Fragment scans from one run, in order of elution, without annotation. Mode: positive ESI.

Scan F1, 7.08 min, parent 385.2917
```text
148.1098(100)
238.0708(59)
365.2385(57)
134.0957(55)
194.1215(55)
313.8304(52)
385.2950(52)
269.1315(50)
329.1860(50)
341.1729(49)
370.3953(45)
285.1860(44)
153.0520(43)
328.9984(43)
```

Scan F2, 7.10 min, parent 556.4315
```text
256.2630(100)
257.2658(34)
284.2898(31)
240.2317(25)
556.4325(22)
554.4352(21)
553.3791(19)
253.7732(18)
372.2314(17)
395.4772(17)
185.0843(17)
262.9030(17)
405.2633(16)
429.2271(16)
```

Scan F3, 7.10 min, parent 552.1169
```text
509.0858(100)
511.0819(58)
256.2598(45)
219.1752(36)
532.4337(27)
510.0784(24)
321.0914(22)
364.1824(21)
256.3111(19)
405.1151(19)
374.2449(19)
268.0524(18)
115.9617(17)
263.1256(17)
```

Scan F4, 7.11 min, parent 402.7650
```text
341.1789(100)
400.3762(32)
343.1872(30)
184.0699(20)
359.1925(20)
290.1990(20)
344.1942(20)
402.7686(19)
400.3052(19)
338.1999(19)
252.1599(18)
275.8752(18)
123.1146(17)
149.0431(16)
```

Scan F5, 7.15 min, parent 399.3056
```text
399.3081(100)
172.9642(59)
269.1836(58)
136.9296(54)
252.2799(53)
158.0402(52)
341.1707(51)
126.9195(50)
223.9994(50)
131.0987(49)
184.1060(49)
339.3750(49)
355.2535(49)
240.0974(48)
```

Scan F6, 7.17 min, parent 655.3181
```text
599.2573(100)
543.1869(49)
267.1244(46)
599.3013(41)
600.2604(41)
544.2023(39)
388.2458(37)
163.9350(33)
487.1064(27)
260.1720(26)
352.2718(25)
184.0682(25)
655.3137(25)
237.1232(24)
```

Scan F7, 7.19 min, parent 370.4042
```text
370.4048(100)
202.2146(14)
230.2453(14)
352.3878(7)
286.3170(4)
368.4250(4)
284.8701(3)
239.0935(3)
153.1798(3)
188.0699(3)
191.1620(3)
103.0398(3)
156.1778(3)
132.1231(3)
```

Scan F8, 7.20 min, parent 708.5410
```text
184.0717(100)
708.5396(78)
274.2059(37)
346.6943(33)
353.1944(27)
421.2421(27)
664.1780(26)
293.2801(26)
628.7764(26)
369.3090(24)
578.7662(24)
118.8465(23)
659.1998(23)
413.2702(23)
```

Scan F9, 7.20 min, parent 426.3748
```text
256.2627(100)
247.0065(43)
426.3797(43)
121.0707(41)
410.3479(41)
185.2276(36)
197.0279(35)
313.2137(34)
368.3922(34)
328.9114(32)
384.2415(32)
223.1427(30)
293.2085(30)
312.8759(30)
```

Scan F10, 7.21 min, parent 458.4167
```text
174.1477(100)
156.1399(92)
397.1696(77)
325.3064(73)
284.2942(57)
285.3000(57)
177.0026(44)
317.3210(44)
398.1950(43)
184.0706(42)
244.1702(42)
325.3543(42)
282.6923(41)
241.0659(40)
```

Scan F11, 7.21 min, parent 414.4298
```text
414.4317(100)
256.2621(24)
395.2740(20)
352.3947(18)
240.0880(15)
388.8913(15)
296.8847(14)
177.9512(14)
182.1841(13)
332.8768(13)
240.2674(12)
360.2530(12)
245.1423(12)
127.0338(12)
```

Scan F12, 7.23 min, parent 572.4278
```text
256.2633(100)
272.2612(42)
572.4234(39)
253.1209(30)
221.0827(28)
348.1924(26)
526.2695(25)
461.2523(25)
243.1011(24)
322.2401(24)
207.1210(24)
388.2484(23)
491.2593(23)
510.7400(23)
```

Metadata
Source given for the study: Bryozoan and Tunicates
MS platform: maXis
Study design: Extracts of bryozoan and tunicate invertebrates from a reef were profiled by UPLC-MS/MS for molecular networking.
Preparation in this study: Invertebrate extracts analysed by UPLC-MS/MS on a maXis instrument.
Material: invertebrate extract (bryozoan or tunicate)
Method: UPLC-MS/MS, maXis
Title: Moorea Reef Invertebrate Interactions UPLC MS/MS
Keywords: SILAC, Yeast
MassIVE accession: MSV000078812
